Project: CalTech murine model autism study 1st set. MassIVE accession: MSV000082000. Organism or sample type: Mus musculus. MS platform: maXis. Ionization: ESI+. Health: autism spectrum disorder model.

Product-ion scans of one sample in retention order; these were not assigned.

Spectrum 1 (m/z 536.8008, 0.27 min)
80.9492 [387]
90.9809 [129]
96.9224 [235]
112.8903 [189]
169.9873 [202]
171.9887 [165]
191.0411 [152]
200.8634 [109]
208.8921 [106]
216.9227 [999]
218.9212 [284]
222.8703 [284]
225.0379 [129]
226.9541 [341]
232.8962 [139]
276.8839 [155]
282.8411 [172]
344.8589 [195]
398.7607 [109]
400.7328 [126]
400.8259 [255]
402.8304 [119]

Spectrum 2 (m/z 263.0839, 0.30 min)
80.9475 [202]
82.9444 [455]
196.8702 [66]
203.0507 [999]
204.0500 [47]
205.0634 [103]
206.8365 [55]
221.0673 [71]

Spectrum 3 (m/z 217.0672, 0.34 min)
100.9944 [51]
132.9283 [75]
133.0797 [75]
136.0749 [85]
144.9975 [83]
159.9786 [72]
162.0046 [56]
177.0217 [48]
182.0733 [72]
183.0191 [197]
186.0853 [123]
192.9733 [72]
193.0003 [200]
195.0234 [48]
199.0133 [91]
211.0085 [93]
217.0697 [999]

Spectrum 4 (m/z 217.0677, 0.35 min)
132.0610 [89]
137.0093 [65]
146.9929 [77]
148.9974 [61]
165.0026 [329]
174.1027 [81]
174.9568 [81]
174.9852 [81]
183.0165 [223]
186.0826 [73]
192.9749 [85]
193.0020 [235]
193.9960 [89]
200.9821 [49]
211.0114 [524]
215.1736 [110]
217.0671 [999]

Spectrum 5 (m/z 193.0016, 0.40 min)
84.9551 [152]
116.9613 [112]
133.0835 [89]
134.9977 [129]
150.9380 [129]
152.9532 [94]
159.1111 [125]
165.0043 [245]
174.9933 [263]
175.0789 [71]
176.0343 [98]
183.0166 [308]
187.0123 [103]
193.0012 [999]

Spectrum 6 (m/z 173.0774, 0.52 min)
84.9581 [107]
125.9844 [114]
126.9937 [72]
128.9851 [76]
131.9331 [148]
132.0022 [86]
132.9289 [79]
143.9888 [190]
149.9376 [183]
150.0071 [124]
150.9604 [45]
151.9310 [69]
155.0936 [96]
155.9620 [83]
162.0042 [86]
173.0770 [999]

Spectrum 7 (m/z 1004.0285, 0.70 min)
80.9474 [56]
83.0207 [78]
341.9783 [125]
531.8296 [47]
582.6859 [47]
630.6584 [61]
639.4374 [72]
643.7924 [47]
769.2117 [45]
801.8621 [50]
855.5858 [61]
897.9592 [86]
910.7481 [58]
921.9689 [58]
941.7760 [53]
943.8691 [45]
943.9957 [999]
944.9948 [175]

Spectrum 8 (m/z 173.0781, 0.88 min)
84.9598 [275]
102.9747 [97]
111.9836 [47]
129.0646 [100]
130.9626 [53]
131.9995 [75]
151.9346 [44]
155.1014 [75]
159.9684 [69]
161.9944 [78]
162.0379 [147]
173.0763 [999]

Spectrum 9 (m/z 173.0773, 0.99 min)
84.9605 [433]
125.9855 [72]
131.9245 [72]
144.0023 [79]
146.0332 [125]
146.9938 [100]
150.0162 [122]
153.9398 [68]
162.0066 [57]
166.9809 [118]
167.9424 [57]
173.0758 [999]

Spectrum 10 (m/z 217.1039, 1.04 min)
95.0859 [98]
100.0751 [65]
125.9860 [81]
143.9927 [36]
144.9973 [84]
152.9727 [48]
159.9719 [67]
165.0129 [84]
177.0073 [53]
186.9322 [34]
194.9870 [79]
206.9137 [115]
212.0009 [39]
217.1037 [999]

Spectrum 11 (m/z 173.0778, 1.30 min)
84.9593 [370]
119.0032 [85]
132.9538 [33]
135.0227 [49]
143.9958 [150]
144.9998 [131]
149.9373 [71]
153.0007 [57]
162.0079 [52]
164.0195 [49]
173.0795 [999]

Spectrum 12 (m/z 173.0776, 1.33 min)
84.9591 [272]
102.9542 [63]
110.0088 [37]
120.9828 [31]
129.0195 [44]
131.0037 [46]
131.0737 [29]
132.0030 [35]
142.9822 [39]
143.9958 [182]
150.0165 [75]
150.9740 [39]
155.0914 [37]
162.0049 [109]
162.0386 [50]
173.0780 [999]

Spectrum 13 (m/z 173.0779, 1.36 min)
84.9591 [324]
85.9608 [78]
102.9631 [50]
109.1017 [81]
125.9862 [214]
130.0589 [73]
140.9462 [73]
143.9966 [238]
145.0056 [165]
149.9395 [42]
153.9603 [60]
154.9677 [120]
162.0086 [102]
166.9832 [58]
170.1071 [97]
173.0780 [999]

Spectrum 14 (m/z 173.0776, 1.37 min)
84.9592 [326]
102.9697 [321]
111.9851 [77]
121.0066 [107]
125.9832 [253]
129.9915 [107]
130.9676 [94]
131.9962 [81]
132.9622 [116]
132.9786 [111]
133.1661 [56]
143.9513 [81]
143.9921 [442]
144.9987 [60]
149.9378 [137]
150.0135 [94]
155.9765 [111]
156.9567 [120]
162.0021 [154]
166.9878 [86]
167.9555 [69]
173.0747 [999]

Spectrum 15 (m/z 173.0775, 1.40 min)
84.9583 [342]
90.9025 [103]
102.9714 [46]
110.0293 [49]
123.0269 [152]
125.9855 [171]
131.9306 [91]
143.9949 [281]
149.9384 [76]
150.0100 [103]
154.9891 [99]
162.0055 [186]
167.0150 [68]
167.9499 [80]
173.0775 [999]

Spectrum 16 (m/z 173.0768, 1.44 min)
84.9581 [194]
102.9672 [38]
125.9861 [250]
131.9771 [87]
132.0050 [42]
138.9918 [128]
139.0193 [87]
142.9827 [111]
143.9945 [389]
150.0132 [191]
155.9813 [135]
162.0046 [246]
163.0117 [97]
165.0100 [80]
173.0768 [999]

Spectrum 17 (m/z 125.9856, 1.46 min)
84.9579 [999]
102.9687 [95]
125.9819 [104]

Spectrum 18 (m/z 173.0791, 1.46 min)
84.9576 [328]
102.9698 [62]
116.9624 [65]
121.0042 [84]
125.9858 [247]
142.9877 [46]
143.9973 [226]
145.9989 [53]
150.0085 [130]
150.0471 [102]
163.8459 [145]
167.9504 [56]
173.0780 [999]

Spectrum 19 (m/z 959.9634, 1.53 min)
175.0316 [70]
273.8842 [101]
370.8657 [117]
395.4826 [105]
522.9440 [54]
592.6892 [109]
631.9531 [113]
633.3232 [101]
641.6188 [74]
677.9700 [47]
682.6133 [66]
696.4807 [97]
712.6274 [66]
717.9778 [70]
723.2225 [78]
740.1901 [47]
759.7643 [62]
782.5906 [66]
801.7258 [93]
848.8881 [51]
957.9894 [144]
959.9745 [999]

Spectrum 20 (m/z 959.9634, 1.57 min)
83.0196 [75]
301.2022 [77]
356.3262 [83]
452.9288 [47]
481.7462 [69]
652.5948 [75]
655.9231 [58]
668.4251 [122]
678.3463 [44]
708.8564 [44]
727.7803 [72]
739.8520 [44]
773.6703 [97]
774.2767 [64]
818.1223 [58]
860.1879 [75]
870.5047 [66]
902.0027 [80]
922.0057 [55]
950.5070 [53]
957.9990 [238]
959.9730 [999]

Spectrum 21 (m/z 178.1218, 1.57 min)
78.9941 [101]
86.9536 [93]
99.0004 [86]
101.0035 [152]
120.0501 [117]
123.9705 [70]
128.0253 [109]
128.9475 [51]
131.0008 [210]
135.9655 [78]
149.0084 [136]
152.9640 [78]
158.9542 [89]
159.9760 [171]
160.0489 [86]
161.0143 [124]
167.0197 [163]
178.1201 [999]

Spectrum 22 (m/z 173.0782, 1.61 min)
78.9850 [106]
84.9578 [264]
102.9697 [240]
131.1148 [92]
131.9489 [97]
149.9367 [166]
155.9753 [92]
167.0165 [259]
173.0779 [999]

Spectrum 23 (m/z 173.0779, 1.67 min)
84.9474 [49]
84.9571 [59]
143.9895 [61]
150.0117 [100]
156.9806 [110]
161.0519 [54]
162.0079 [159]
167.0105 [66]
173.0783 [999]

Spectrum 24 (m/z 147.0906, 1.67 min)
103.0406 [46]
104.0493 [95]
118.9647 [65]
118.9966 [49]
134.9753 [89]
136.9827 [86]
137.9550 [83]
147.0915 [999]

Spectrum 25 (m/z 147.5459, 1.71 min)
129.0526 [959]
130.0078 [999]
146.0117 [959]

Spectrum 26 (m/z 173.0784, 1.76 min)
84.0780 [55]
87.0010 [42]
88.0154 [64]
117.0665 [68]
121.0082 [72]
129.9732 [38]
131.9295 [134]
132.0021 [128]
132.9556 [47]
133.0044 [57]
138.0528 [42]
149.0060 [62]
149.9390 [98]
150.0128 [264]
154.9610 [28]
160.9867 [68]
166.9958 [45]
167.9554 [42]
173.0779 [999]

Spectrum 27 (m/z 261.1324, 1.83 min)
84.0432 [22]
86.0943 [70]
87.0938 [15]
130.0491 [41]
131.0005 [28]
132.1004 [188]
133.1062 [34]
159.0047 [15]
168.0613 [17]
185.9914 [13]
191.0228 [21]
214.9209 [13]
217.1208 [15]
218.9311 [15]
222.0030 [17]
233.0257 [15]
235.0324 [23]
244.1278 [16]
248.9448 [12]
258.9023 [20]
259.1170 [36]
261.1320 [999]

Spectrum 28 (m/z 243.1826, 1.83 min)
102.0752 [79]
102.0915 [561]
118.9426 [82]
123.1142 [212]
131.9752 [79]
158.9852 [154]
170.9889 [65]
173.0210 [48]
197.0144 [72]
201.9836 [99]
216.9223 [127]
220.0230 [110]
227.0100 [48]
229.9503 [62]
243.1813 [999]

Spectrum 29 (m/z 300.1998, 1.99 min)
79.9558 [53]
123.0793 [74]
123.1145 [84]
143.0943 [133]
145.0436 [42]
147.1112 [51]
159.0002 [45]
162.0859 [57]
190.0174 [51]
191.0214 [45]
193.1373 [223]
202.1087 [89]
206.1506 [39]
216.1199 [96]
217.1377 [45]
224.0325 [46]
227.1410 [89]
247.0847 [55]
250.1524 [151]
257.2519 [41]
286.2986 [54]
300.1973 [999]

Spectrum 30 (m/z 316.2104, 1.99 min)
102.0894 [306]
103.0870 [59]
115.0349 [69]
123.1141 [99]
132.9687 [67]
149.0582 [77]
159.0652 [75]
165.0442 [45]
177.0133 [107]
193.9904 [72]
196.9161 [117]
208.8990 [40]
210.0042 [48]
210.9535 [88]
211.0257 [77]
216.9671 [69]
221.0713 [72]
227.0273 [72]
249.0368 [45]
270.9909 [61]
292.9575 [48]
316.2134 [999]

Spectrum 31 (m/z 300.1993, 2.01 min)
81.0678 [71]
85.0445 [80]
140.1447 [68]
143.0939 [88]
145.0502 [108]
167.0187 [66]
170.0777 [71]
184.1328 [108]
202.1035 [237]
216.1243 [265]
221.0606 [88]
223.0175 [100]
227.1346 [106]
234.1688 [77]
243.0498 [86]
245.1479 [111]
249.7177 [117]
250.1536 [288]
252.9363 [71]
267.1127 [77]
283.9171 [126]
300.1973 [999]

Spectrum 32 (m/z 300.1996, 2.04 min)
84.0814 [31]
101.0252 [32]
102.0905 [99]
123.1136 [198]
145.0432 [33]
159.0678 [41]
166.9434 [38]
173.1184 [39]
184.1319 [32]
193.1376 [351]
202.1070 [135]
203.1175 [42]
209.0467 [36]
216.1168 [64]
245.1098 [34]
248.1404 [51]
257.9723 [34]
260.1206 [47]
273.2641 [47]
296.1929 [47]
298.2066 [30]
300.1975 [999]

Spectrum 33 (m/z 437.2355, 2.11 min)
116.0777 [126]
149.0365 [146]
169.0190 [166]
195.0351 [116]
209.8781 [156]
225.0211 [161]
278.9436 [116]
298.8928 [136]
299.9331 [106]
303.9434 [161]
312.9220 [146]
316.9301 [116]
348.0611 [131]
354.2078 [136]
366.9590 [106]
386.0946 [136]
396.8899 [141]
399.9058 [141]
409.1709 [116]
419.0259 [126]
429.7022 [156]
437.2399 [999]

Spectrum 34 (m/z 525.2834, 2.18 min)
85.0262 [91]
149.0170 [118]
256.9624 [152]
267.1511 [87]
285.0834 [110]
286.0352 [99]
298.3526 [118]
305.9592 [152]
310.9839 [80]
372.6797 [122]
378.1987 [95]
414.3865 [87]
419.9133 [106]
421.6784 [129]
424.7983 [106]
442.9595 [84]
492.4643 [106]
498.4761 [106]
507.9850 [99]
508.0195 [125]
509.5047 [84]
525.2867 [999]

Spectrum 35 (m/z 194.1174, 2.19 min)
107.0684 [102]
134.0137 [81]
135.0392 [183]
137.0552 [57]
138.9921 [138]
153.9508 [73]
153.9999 [69]
167.0167 [183]
168.9654 [53]
177.0811 [97]
183.0237 [106]
189.0404 [110]
189.9772 [106]
194.1192 [999]

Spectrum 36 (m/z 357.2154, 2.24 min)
102.0954 [50]
123.1123 [75]
143.0774 [36]
143.0931 [164]
144.0893 [39]
149.0095 [47]
159.0589 [58]
193.0212 [42]
202.1087 [141]
216.1260 [97]
227.0318 [42]
228.1224 [59]
233.9739 [43]
250.1544 [683]
251.1601 [80]
276.2673 [39]
287.9380 [54]
291.1958 [36]
318.3368 [49]
355.1051 [37]
355.2443 [66]
357.2145 [999]

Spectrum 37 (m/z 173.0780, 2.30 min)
128.0212 [86]
131.9275 [153]
132.9919 [40]
139.0182 [70]
146.1029 [67]
149.9589 [131]
150.0167 [226]
151.0168 [128]
173.0772 [999]

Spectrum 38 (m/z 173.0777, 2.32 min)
110.9777 [55]
121.0094 [47]
122.0189 [26]
123.0011 [47]
149.0468 [55]
150.0128 [325]
153.9546 [26]
157.0691 [69]
173.0795 [999]

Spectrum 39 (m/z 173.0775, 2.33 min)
122.0213 [46]
125.9847 [45]
131.9322 [157]
132.0038 [77]
140.9545 [23]
149.9928 [41]
150.0098 [117]
167.9486 [35]
168.0158 [23]
173.0777 [999]

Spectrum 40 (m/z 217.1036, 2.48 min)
84.0825 [30]
98.9845 [12]
133.9238 [9]
139.9931 [22]
142.0860 [25]
149.0500 [23]
156.0322 [12]
156.1007 [19]
169.9492 [12]
174.9449 [16]
174.9921 [21]
175.0315 [14]
192.9682 [9]
195.0166 [16]
198.1458 [30]
198.1904 [9]
198.9328 [14]
199.1577 [18]
202.1059 [34]
217.1046 [999]

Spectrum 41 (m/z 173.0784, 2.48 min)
81.0655 [35]
84.0797 [116]
85.0831 [108]
94.0768 [167]
99.0049 [41]
102.9710 [35]
117.0739 [59]
127.0064 [69]
130.0837 [114]
130.9926 [31]
132.0038 [183]
132.9562 [49]
143.9772 [35]
144.0185 [55]
149.9395 [41]
149.9967 [63]
150.0124 [73]
173.0789 [999]

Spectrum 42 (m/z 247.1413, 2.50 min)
84.9594 [129]
98.0626 [109]
128.0646 [113]
130.0972 [137]
132.0045 [129]
133.9930 [177]
142.1379 [117]
170.9532 [137]
182.0201 [125]
183.9200 [137]
186.9295 [129]
188.9273 [109]
189.0634 [141]
203.0398 [48]
205.0083 [113]
207.1013 [89]
219.9881 [101]
228.0939 [105]
238.9777 [81]
242.1076 [60]
247.1425 [999]

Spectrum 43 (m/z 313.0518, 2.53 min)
113.9610 [113]
120.0066 [105]
130.1573 [105]
132.0128 [451]
133.0044 [142]
160.0593 [125]
170.0653 [109]
191.9842 [100]
192.0282 [543]
202.1054 [113]
207.9555 [109]
208.9203 [105]
214.9346 [109]
222.1507 [113]
244.9487 [100]
245.1904 [184]
248.8994 [138]
272.1314 [109]
287.1406 [150]
304.2387 [109]
311.2167 [289]
313.0524 [999]

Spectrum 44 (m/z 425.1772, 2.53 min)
90.0455 [110]
132.0139 [272]
140.9972 [80]
146.9975 [69]
151.9811 [58]
153.9982 [69]
157.9855 [82]
175.0937 [69]
183.0078 [60]
191.9914 [58]
192.0309 [771]
202.8429 [85]
208.1430 [77]
221.0164 [63]
223.9978 [107]
278.9502 [102]
304.1583 [181]
312.9616 [96]
313.0461 [110]
338.8895 [77]
391.0786 [60]
425.1792 [999]

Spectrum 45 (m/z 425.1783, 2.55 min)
118.0505 [68]
120.0108 [63]
122.0155 [65]
132.0102 [235]
133.0078 [73]
151.9833 [112]
154.9871 [84]
192.0321 [222]
195.0659 [65]
226.0169 [84]
226.8558 [89]
295.0494 [86]
304.1557 [71]
313.0513 [76]
325.1309 [71]
331.2187 [86]
336.2284 [99]
367.0429 [73]
369.0559 [99]
401.9058 [78]
423.1604 [84]
425.1784 [999]

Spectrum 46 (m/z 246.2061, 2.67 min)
123.0159 [69]
131.9521 [93]
134.0809 [216]
173.0614 [89]
174.0396 [55]
180.9851 [72]
184.9556 [72]
198.9604 [65]
202.9927 [62]
207.9960 [62]
209.9800 [76]
217.1674 [79]
218.0764 [155]
229.1334 [55]
233.0318 [69]
246.2095 [999]

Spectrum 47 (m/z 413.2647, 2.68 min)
142.0860 [299]
241.1164 [80]
254.2109 [919]
255.2150 [109]
301.1259 [39]
413.2658 [999]

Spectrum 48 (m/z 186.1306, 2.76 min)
92.8900 [71]
98.9851 [84]
103.0552 [68]
114.9711 [68]
116.9705 [74]
117.9568 [71]
117.9760 [68]
121.0650 [97]
124.9503 [58]
125.0352 [123]
128.0725 [110]
135.0844 [65]
138.0517 [87]
145.0991 [78]
161.9837 [120]
163.1113 [999]
163.1637 [58]
164.0484 [87]
174.9980 [91]
181.1251 [188]
182.1279 [68]
186.1281 [576]

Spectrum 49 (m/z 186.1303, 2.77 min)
84.9572 [147]
93.0364 [61]
102.9702 [61]
118.9660 [73]
123.1010 [71]
127.0947 [344]
130.9764 [63]
139.0685 [53]
142.0890 [56]
144.0663 [51]
144.9936 [96]
145.0853 [81]
145.1035 [240]
158.0143 [73]
163.1145 [999]
164.1268 [114]
166.9258 [71]
174.9554 [71]
177.0210 [101]
181.1240 [491]
182.1265 [137]
186.1289 [592]

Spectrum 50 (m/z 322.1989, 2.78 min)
95.0865 [54]
97.9896 [61]
112.0474 [47]
132.9853 [51]
150.0543 [133]
151.0016 [75]
157.0473 [44]
158.9688 [51]
170.0764 [91]
210.0701 [94]
211.0742 [75]
212.9449 [37]
217.8209 [40]
225.0445 [35]
229.1261 [82]
255.1247 [61]
277.0087 [47]
285.0833 [51]
296.8519 [28]
304.8630 [30]
322.1948 [999]

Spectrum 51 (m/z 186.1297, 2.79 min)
75.0277 [383]
76.0320 [146]
107.0501 [125]
117.9768 [90]
121.0005 [129]
127.0955 [181]
128.0666 [116]
128.0908 [116]
142.0840 [112]
143.0828 [121]
143.9974 [112]
145.1043 [620]
147.1045 [121]
161.0957 [241]
163.0743 [108]
163.1150 [999]
163.2007 [155]
164.1131 [116]
168.9153 [86]
174.0729 [138]
181.1267 [607]
186.1331 [344]

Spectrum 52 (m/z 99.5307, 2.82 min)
79.0207 [142]
87.0034 [999]
88.0230 [164]
95.0104 [213]
96.0090 [524]
97.0252 [311]

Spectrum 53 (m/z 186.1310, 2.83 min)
84.9598 [70]
89.0425 [122]
116.0014 [87]
117.9816 [76]
126.0578 [67]
128.0973 [134]
135.0047 [82]
136.0485 [67]
141.9568 [67]
145.1029 [146]
146.9674 [79]
153.8978 [87]
162.9856 [64]
163.1149 [999]
164.1123 [67]
164.9804 [64]
166.9777 [82]
174.9791 [84]
179.9977 [105]
181.1245 [178]
181.1456 [128]
186.1297 [516]

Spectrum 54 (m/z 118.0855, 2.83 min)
107.0232 [149]
118.0853 [999]

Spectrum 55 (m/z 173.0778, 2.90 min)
122.0188 [29]
126.0437 [46]
131.0260 [32]
132.0910 [34]
143.9725 [29]
149.9431 [73]
149.9860 [34]
150.0116 [198]
150.8996 [40]
150.9450 [42]
173.0781 [999]

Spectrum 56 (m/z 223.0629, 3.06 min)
113.0691 [114]
138.9908 [94]
149.0230 [201]
149.1316 [208]
149.8383 [114]
187.1102 [47]
194.0273 [102]
198.9995 [138]
199.9871 [94]
209.0151 [362]
210.0121 [47]
213.2120 [75]
223.0651 [999]

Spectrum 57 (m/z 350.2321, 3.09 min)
132.0789 [157]
175.0116 [43]
178.0849 [134]
179.0824 [35]
192.1011 [281]
193.0721 [38]
196.9033 [37]
236.9328 [37]
238.1055 [100]
239.1082 [35]
251.9974 [40]
283.9170 [35]
287.0946 [47]
302.8782 [35]
304.1747 [48]
306.2305 [47]
306.3438 [35]
307.0854 [35]
313.1077 [38]
316.0769 [42]
320.8681 [40]
350.2348 [999]

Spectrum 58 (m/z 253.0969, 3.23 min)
168.9243 [94]
170.9697 [87]
177.0079 [116]
181.0975 [101]
184.8743 [40]
184.9527 [90]
186.0035 [87]
188.8353 [145]
191.0611 [51]
202.1442 [123]
208.0707 [76]
210.8568 [69]
210.9121 [116]
227.0308 [83]
234.0802 [80]
236.0122 [76]
236.0749 [127]
237.0642 [54]
238.0714 [456]
239.0782 [127]
253.0940 [999]

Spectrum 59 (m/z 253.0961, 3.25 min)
141.1250 [108]
148.0406 [75]
163.0561 [112]
178.0199 [108]
182.0542 [95]
191.0277 [91]
194.9821 [95]
195.1405 [104]
206.0816 [95]
207.0836 [116]
209.0573 [95]
222.9608 [95]
235.0753 [95]
238.0723 [232]
239.0571 [116]
247.0953 [62]
253.0997 [999]

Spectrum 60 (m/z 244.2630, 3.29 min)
98.1050 [479]
115.9843 [687]
131.0010 [999]
145.0687 [395]
158.0170 [562]
167.0241 [541]
176.0245 [458]
178.0796 [583]
183.0612 [541]
189.1674 [354]
198.0100 [416]
200.0268 [354]
224.0886 [687]
237.0560 [333]
